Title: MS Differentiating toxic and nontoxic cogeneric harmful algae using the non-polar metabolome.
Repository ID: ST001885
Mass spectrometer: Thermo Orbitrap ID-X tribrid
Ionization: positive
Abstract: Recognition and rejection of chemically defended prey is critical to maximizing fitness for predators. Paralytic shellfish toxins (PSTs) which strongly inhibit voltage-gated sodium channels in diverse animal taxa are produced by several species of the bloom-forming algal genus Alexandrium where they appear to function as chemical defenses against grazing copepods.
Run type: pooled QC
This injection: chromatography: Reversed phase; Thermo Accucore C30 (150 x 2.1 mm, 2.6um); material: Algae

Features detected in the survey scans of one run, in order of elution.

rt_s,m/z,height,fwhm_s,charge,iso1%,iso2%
277,717.651,6.7e5,4,1,50,-
277,694.573,6.0e5,5,1,59,-
277,649.515,6.0e5,6,1,32,-
277,1129.685,4.3e6,6,1,70,25
277,754.619,3.2e6,5,1,47,10
277,661.480,1.7e6,6,1,45,11
278,684.556,1.2e6,5,1,44,-
278,492.405,5.8e5,11,1,35,-
279,756.556,3.1e6,4,1,50,13
279,806.614,1.3e6,4,1,51,15
279,784.588,8.8e5,4,1,60,-
279,914.651,6.3e5,6,1,59,17
279,761.512,5.7e5,5,1,46,-
280,797.589,7.1e5,5,1,60,-
280,632.525,3.7e6,5,1,51,13
280,478.389,1.2e6,13,1,36,-
280,637.480,7.8e5,5,1,39,13
280,958.734,6.7e5,7,1,63,25
281,737.512,3.8e6,5,1,50,15
281,416.373,6.1e5,13,-,-,-
281,986.708,5.7e5,8,1,67,22
281,550.629,3.5e6,5,1,44,10
281,436.342,1.4e6,12,1,30,-
281,450.467,1.0e6,4,1,32,-
282,707.703,8.3e5,8,1,51,-
282,649.588,1.4e6,4,1,41,11
282,958.677,9.3e5,7,1,58,24
282,691.635,9.0e5,4,1,38,14
282,1028.755,7.6e5,8,-,-,-
283,626.512,4.3e6,4,1,43,8
283,949.605,1.9e6,4,1,63,20
283,1138.956,1.1e6,4,1,68,-
283,541.586,1.0e6,2,-,-,-
283,535.433,4.0e6,3,1,30,5
283,1047.878,3.2e6,3,1,69,23
283,749.677,1.1e6,6,1,46,12
283,495.441,5.7e5,4,1,39,-
284,530.478,1.0e6,4,1,27,-
285,775.693,1.6e6,6,1,54,13
285,780.575,1.4e6,6,1,49,9
285,987.904,7.2e5,4,1,89,24
286,475.460,1.4e6,5,1,42,-
286,843.755,1.1e6,5,1,56,18
286,949.569,7.4e5,7,1,61,24
286,498.536,3.7e6,5,1,34,5
286,526.567,1.2e6,5,1,36,-
286,993.053,1.0e6,4,1,71,26
286,497.515,9.8e5,5,1,47,-
286,1123.909,6.1e5,3,1,98,26
287,936.270,1.4e6,5,1,61,48
287,880.666,3.3e6,5,1,66,18
287,772.594,2.3e6,4,1,46,13
287,1063.935,9.9e5,3,1,59,27
287,1117.985,9.5e5,4,1,83,40
287,665.514,8.8e5,4,1,39,-
287,1275.971,8.8e5,4,1,113,39
287,1041.953,8.5e5,3,1,90,29
287,693.507,5.7e5,4,1,42,-
287,1140.970,5.6e5,4,1,30,-
287,777.549,5.6e5,4,1,51,-
288,710.572,4.2e6,5,1,49,14
288,806.591,3.7e6,4,1,48,15
288,589.483,1.2e6,4,1,39,-
288,688.551,1.2e6,5,1,58,14
288,634.541,1.2e6,5,1,51,-
288,1199.940,1.2e6,4,1,87,46
288,786.601,8.5e5,6,-,-,-
288,571.472,7.1e5,4,1,46,-
288,1203.029,6.4e5,3,1,86,-
289,1583.144,8.5e5,4,1,84,46
289,580.614,8.2e5,7,1,42,-
289,1779.375,6.5e5,3,-,-,-
289,613.471,5.6e5,5,-,-,-
289,566.598,1.2e6,4,1,34,-
289,1268.956,1.0e6,4,1,87,50
289,660.556,6.0e5,7,-,-,-
290,1344.987,1.2e6,4,1,105,49
290,1225.956,5.9e5,3,1,83,51
291,479.494,3.9e6,6,1,40,8
291,637.480,2.8e6,6,1,44,10
291,173.449,8.7e5,3,-,-,-
291,1350.946,6.8e5,3,1,51,-
291,747.662,2.4e6,6,1,48,13
291,1141.940,1.8e6,4,1,86,34
291,722.527,1.5e6,5,-,-,-
291,792.606,1.2e6,4,1,48,-
291,615.498,1.1e6,4,1,30,-
291,1273.911,1.0e6,4,1,61,41
291,706.496,6.7e5,4,1,33,-
291,1251.972,6.1e5,4,-,-,-
291,694.496,5.6e5,3,1,55,-
292,1294.971,2.4e6,3,1,84,58
292,1398.989,1.8e6,4,1,102,40
292,1299.927,1.8e6,5,1,83,41
292,1347.882,1.4e6,4,1,115,68
292,721.507,1.4e6,4,1,26,-
292,791.549,6.1e5,6,1,60,-
292,1369.938,6.1e5,4,-,-,-
293,707.491,2.4e6,6,-,-,-
293,723.531,6.4e5,5,-,-,-
293,808.630,2.7e6,4,1,58,13
294,758.572,3.8e6,4,1,64,12
294,763.527,7.7e5,4,-,-,-
294,436.342,6.7e5,3,-,-,-
295,732.557,1.4e6,5,1,45,-
296,560.467,1.3e6,5,1,41,6
296,589.502,1.1e6,6,-,-,-
296,1030.771,8.1e5,7,1,60,27
296,565.423,6.9e5,6,1,50,-
296,960.692,5.9e5,7,1,58,20
296,1044.786,5.5e5,7,1,65,28
297,964.666,1.1e6,14,1,65,24
297,287.201,9.3e5,5,-,-,-
297,969.622,5.8e5,11,1,56,26
297,1054.771,1.1e6,5,1,68,26
297,644.525,7.9e5,5,1,50,-
297,1068.786,7.9e5,4,1,73,30
298,870.682,4.1e6,5,1,57,20
298,1151.940,7.3e5,4,1,66,29
298,1012.724,6.9e5,6,1,73,26
298,587.465,2.4e6,4,1,40,7
298,984.692,8.3e5,5,1,74,21
298,992.697,7.0e5,12,1,72,22
299,582.509,3.3e6,5,1,42,8
299,688.499,7.8e5,2,-,-,-
299,413.266,5.6e5,22,-,-,-
300,804.575,3.0e6,5,1,48,-
300,479.494,2.8e6,5,1,37,6
300,806.591,2.4e6,3,1,48,12
300,566.598,1.6e6,5,1,55,7
300,580.614,1.0e6,5,1,43,9
300,747.661,7.4e5,5,-,-,-
300,416.373,6.7e5,14,1,23,-
301,770.651,2.8e6,5,1,56,14
301,687.496,2.5e6,6,1,45,12
301,661.480,2.4e6,6,1,39,12
301,436.342,1.6e6,15,-,-,-
301,684.556,1.3e6,9,1,49,11
302,710.572,1.6e6,6,1,49,12
303,437.345,5.5e5,13,-,-,-
304,982.257,8.6e5,4,1,97,72
304,492.405,7.5e5,20,1,35,-
304,588.499,2.8e6,7,-,-,-
304,660.556,2.0e6,4,1,50,10
304,692.619,1.4e6,4,1,49,11
304,706.635,9.3e5,5,1,50,10
304,944.719,6.4e5,7,1,58,21
304,644.561,6.0e5,7,1,38,10
305,630.546,1.2e6,6,1,46,-
305,1251.971,1.1e6,4,1,78,34
305,615.498,9.4e5,5,-,-,-
305,650.572,6.7e5,5,1,45,-
306,696.650,5.9e5,4,1,37,-
308,1174.357,3.6e6,4,1,111,88
308,1173.337,1.6e6,4,1,103,86
308,658.541,4.7e6,6,1,48,11
308,663.496,1.3e6,5,1,48,11
308,936.692,8.3e5,6,1,60,-
308,620.682,6.3e5,6,1,50,-
308,686.572,6.1e5,4,1,38,-
309,1020.786,7.4e5,4,1,64,31
309,964.724,7.0e5,6,1,54,19
309,735.661,1.2e6,6,1,46,15
309,1006.770,9.3e5,6,1,71,28
310,661.555,7.9e5,5,1,46,-
310,717.618,7.9e5,5,1,43,-
311,784.588,2.1e6,6,1,67,19
311,703.602,1.2e6,5,1,54,-
311,616.497,1.1e6,6,1,45,-
311,606.546,1.0e6,8,1,37,-
311,789.543,6.5e5,4,1,65,23
312,761.677,1.9e6,6,1,50,14
312,693.578,7.8e5,4,1,45,10
312,812.619,5.7e5,4,1,56,-
313,1056.786,1.8e6,4,1,75,25
313,1070.802,1.3e6,4,1,70,24
313,1014.739,1.3e6,4,1,77,30
313,741.575,1.1e6,4,1,50,12
314,655.539,1.2e6,6,1,46,12
314,678.614,1.2e6,5,1,50,19
314,720.661,6.1e5,7,1,54,-
314,986.708,2.4e6,4,1,63,19
314,582.593,1.1e6,4,1,39,-
314,607.541,8.9e5,5,-,-,-
314,574.491,8.8e5,2,-,-,-
314,566.514,6.5e5,4,1,53,-
315,537.535,3.8e6,4,1,37,9
315,636.556,3.7e6,4,1,33,8
315,624.640,2.7e6,4,1,32,6
315,638.656,1.9e6,4,1,48,15
315,794.591,1.3e6,3,1,38,13
315,1080.786,7.0e5,4,1,54,-
315,562.483,3.7e6,5,1,39,9
315,633.557,3.6e6,5,1,42,12
315,1010.708,1.6e6,4,1,76,25
315,928.664,1.4e6,4,1,78,18
315,966.682,9.9e5,14,1,70,26
315,629.454,9.7e5,4,1,44,-
315,977.600,8.1e5,5,1,62,40
315,1068.669,7.7e5,5,1,100,29
315,567.438,7.5e5,6,1,33,-
315,538.483,7.4e5,4,1,54,-
315,864.635,7.3e5,8,1,65,-
315,521.456,6.3e5,4,1,37,-
316,591.498,4.7e6,5,1,36,9
316,573.488,3.3e6,5,-,-,-
316,335.258,9.8e5,5,1,24,-
316,313.274,9.2e5,6,-,-,-
316,290.220,9.2e5,12,-,-,-
316,257.190,8.7e5,4,-,-,-
316,578.514,7.7e5,8,1,49,-
316,681.468,6.4e5,5,1,44,-
316,239.179,5.6e5,5,-,-,-
317,1199.016,1.1e6,3,1,85,-
317,799.605,1.0e6,5,1,58,27
317,1500.029,9.7e5,4,1,113,64
318,792.575,2.3e6,5,1,41,-
318,624.556,9.5e5,4,1,43,-
318,1815.212,6.5e5,4,1,143,-
318,1522.011,2.1e6,4,1,113,70
318,659.572,1.7e6,6,1,43,16
318,532.440,9.3e5,5,1,30,-
319,912.539,3.7e6,5,1,35,8
319,954.595,1.3e6,5,1,71,23
319,999.644,7.4e5,5,1,32,-
319,1545.087,7.4e5,4,1,108,75
319,950.687,6.7e5,11,1,81,-
319,1010.658,3.7e6,5,1,80,25
319,1818.067,1.4e6,4,1,164,-
319,894.528,7.6e5,6,1,38,-
319,1229.987,7.2e5,4,1,71,42
320,931.519,4.0e6,4,1,65,22
320,1088.834,1.3e6,5,1,73,29
320,639.496,1.2e6,5,1,43,16
320,1548.027,5.7e5,3,1,116,87
320,1727.121,6.3e5,4,1,121,71
321,704.630,5.6e5,7,1,43,-
321,1572.027,7.1e5,3,1,92,85
322,590.514,3.4e6,5,1,41,-
322,564.535,1.0e6,4,1,35,-
322,646.577,7.5e5,4,1,55,-
322,788.619,6.8e5,6,1,46,-
322,952.724,5.9e5,4,1,71,-
323,632.561,1.9e6,4,1,48,12
323,613.624,1.2e6,4,1,38,-
323,949.675,7.4e5,10,-,-,-
323,731.484,5.9e5,6,1,62,-
323,289.216,4.4e6,5,-,-,-
323,702.548,5.5e5,7,1,64,-
324,924.693,1.0e6,6,1,58,21
324,735.661,7.0e5,4,1,41,-
324,385.274,8.3e5,7,1,26,-
324,950.687,6.9e5,6,-,-,-
324,1589.024,6.3e5,4,1,51,-
325,623.503,3.6e6,5,1,43,-
325,1299.047,2.8e6,4,1,82,40
325,928.533,2.2e6,6,1,37,10
325,1566.039,1.6e6,4,1,119,91
325,1026.653,8.5e5,6,1,80,34
325,1010.289,7.2e5,13,1,55,42
325,992.697,5.6e5,12,1,95,-
325,679.470,1.5e6,6,1,41,-
325,1012.637,1.2e6,6,1,72,31
325,947.514,7.2e5,6,1,60,32
325,173.449,6.9e5,4,-,-,-
326,924.525,3.2e6,5,-,-,-
326,907.522,2.2e6,6,-,-,-
326,632.525,2.0e6,6,1,47,20
326,779.564,1.5e6,4,1,46,13
326,311.237,7.4e5,5,1,24,-
327,693.614,9.1e5,6,1,52,-
327,868.535,8.4e5,4,1,68,21
327,846.624,6.8e5,7,1,54,-
327,800.625,6.3e5,6,-,-,-
327,936.693,6.2e5,5,1,58,-
327,939.548,5.8e5,4,1,69,-
328,667.530,3.7e6,4,1,41,10
328,1330.018,3.5e6,4,1,95,40
328,339.289,2.2e6,5,1,28,-
328,923.553,2.1e6,3,1,63,-
328,452.483,2.0e6,6,1,34,-
328,649.519,1.5e6,4,1,47,-
328,782.593,1.5e6,4,1,37,10
328,1325.063,1.4e6,4,1,107,44
328,1592.055,6.0e5,3,1,113,64
328,1011.661,5.7e5,3,-,-,-
328,1010.658,5.5e5,4,-,-,-
328,948.671,9.2e5,9,-,-,-
328,705.486,8.6e5,7,-,-,-
328,711.567,7.5e5,6,1,50,-
328,1351.079,7.4e5,4,1,77,39
328,968.697,6.8e5,10,1,93,-
329,1356.034,2.2e6,4,1,98,47
329,719.630,8.2e5,6,1,53,15
330,1012.724,2.0e6,4,1,73,22
330,886.677,1.6e6,5,1,64,-
330,838.634,3.6e6,4,1,58,19
330,956.755,1.2e6,5,1,71,23
330,918.682,8.3e5,7,-,-,-
330,970.771,7.4e5,4,1,61,17
331,593.457,4.1e6,4,1,44,7
331,1082.802,1.7e6,4,1,91,36
331,1096.817,9.8e5,4,1,89,38
331,1040.755,8.8e5,6,1,73,30
331,615.438,7.5e5,6,1,49,-
331,914.708,6.8e5,6,1,73,-
331,815.559,2.5e6,6,1,65,22
331,478.389,1.6e6,9,1,38,6
331,638.514,1.2e6,4,1,41,-
331,910.677,1.0e6,5,1,57,16
331,792.575,8.6e5,5,1,51,-
331,994.771,6.2e5,6,1,73,29
333,980.755,8.1e5,5,1,83,28
333,938.708,7.1e5,6,1,73,-
333,616.530,7.5e5,8,1,53,-
334,818.591,4.7e6,6,1,49,11
334,922.291,6.0e5,5,1,68,55
335,733.609,1.2e6,6,1,49,14
335,436.342,1.6e6,10,1,30,-
336,536.613,1.3e6,5,1,41,8
336,563.465,4.5e6,4,1,35,8
336,1103.940,4.0e6,3,1,73,29
336,413.266,7.7e5,7,1,29,-
337,569.617,1.4e6,2,-,-,-
337,558.509,1.8e6,4,1,37,-
337,523.472,7.2e5,4,1,34,-
339,1129.955,2.7e6,4,1,86,35
339,588.499,5.9e5,18,1,53,-
340,1048.000,8.5e5,4,1,69,-
340,871.786,6.9e5,7,1,63,-
340,1497.171,6.7e5,3,1,73,43
340,503.491,5.7e5,8,-,-,-
340,549.488,1.8e6,4,1,43,-
340,1151.016,8.4e5,4,1,87,43
341,1069.982,6.2e5,5,1,60,22
341,920.697,5.7e5,11,1,72,-
341,832.607,1.4e6,5,1,47,10
342,526.567,1.4e6,7,1,32,-
342,962.011,9.3e5,6,1,81,24
342,994.713,8.9e5,9,1,77,-
342,1042.792,7.9e5,5,1,63,27
342,1064.706,7.0e5,6,1,75,20
342,507.525,2.5e6,4,1,39,-
342,715.527,1.6e6,4,1,54,11
342,1056.276,1.1e6,4,1,77,65
342,594.630,1.1e6,4,1,37,-
342,673.588,5.8e5,5,1,39,-
342,1206.990,5.7e5,3,-,-,-
342,1135.858,5.5e5,4,-,-,-
343,1248.376,3.0e6,4,1,99,97
343,639.496,1.1e6,4,1,41,-
343,608.645,8.2e5,3,1,42,-
343,1232.002,6.4e5,3,1,51,-
343,738.603,6.0e5,6,1,54,-
344,665.512,2.4e6,4,1,43,10
344,755.591,1.6e6,4,1,48,12
344,1247.356,1.5e6,3,1,84,78
344,688.588,7.7e5,4,1,49,-
344,634.541,3.5e6,6,1,43,-
344,988.724,2.5e6,5,1,69,21
344,1058.802,2.1e6,4,1,81,29
344,1072.817,1.3e6,6,1,93,36
344,778.667,1.0e6,4,1,43,-
344,1420.049,8.0e5,4,1,119,57
345,733.609,2.9e6,5,1,45,10
345,849.517,2.8e6,5,1,68,22
345,1016.755,1.2e6,6,1,65,28
345,936.622,7.7e5,5,1,68,17
345,820.714,7.5e5,4,1,63,-
345,800.604,7.2e5,5,1,45,-
345,942.549,2.9e6,5,-,-,-
346,907.522,4.4e6,6,1,67,21
346,766.577,2.9e6,7,1,57,20
346,1878.088,9.7e5,4,1,148,-
346,1040.669,4.7e6,5,1,84,25
346,924.729,1.7e6,5,1,66,16
346,912.693,5.9e5,5,1,71,16
346,982.771,5.8e5,4,1,55,-
347,938.541,3.9e6,5,-,-,-
347,961.530,2.0e6,6,1,87,23
347,707.594,5.6e5,6,1,57,-
347,1038.739,4.0e6,5,1,75,26
347,686.572,2.3e6,4,1,45,10
348,1108.817,4.2e6,5,1,79,35
348,1122.833,3.0e6,5,1,83,32
348,1066.770,3.0e6,5,1,64,27
348,1043.695,1.1e6,4,1,55,25
350,566.551,1.0e6,5,1,40,-
350,812.619,5.7e5,5,1,55,-
350,649.517,2.5e6,4,1,36,8
350,672.593,2.3e6,5,1,45,13
351,762.216,1.1e6,4,1,28,-
352,523.472,1.3e6,5,1,36,-
352,786.253,1.1e6,5,1,52,41
352,785.233,1.0e6,4,1,66,57
352,540.499,7.3e5,5,1,37,-
352,615.496,3.1e6,4,1,39,10
352,568.530,1.8e6,6,1,39,15
352,1208.003,1.3e6,4,1,74,33
352,984.606,1.1e6,4,1,66,26
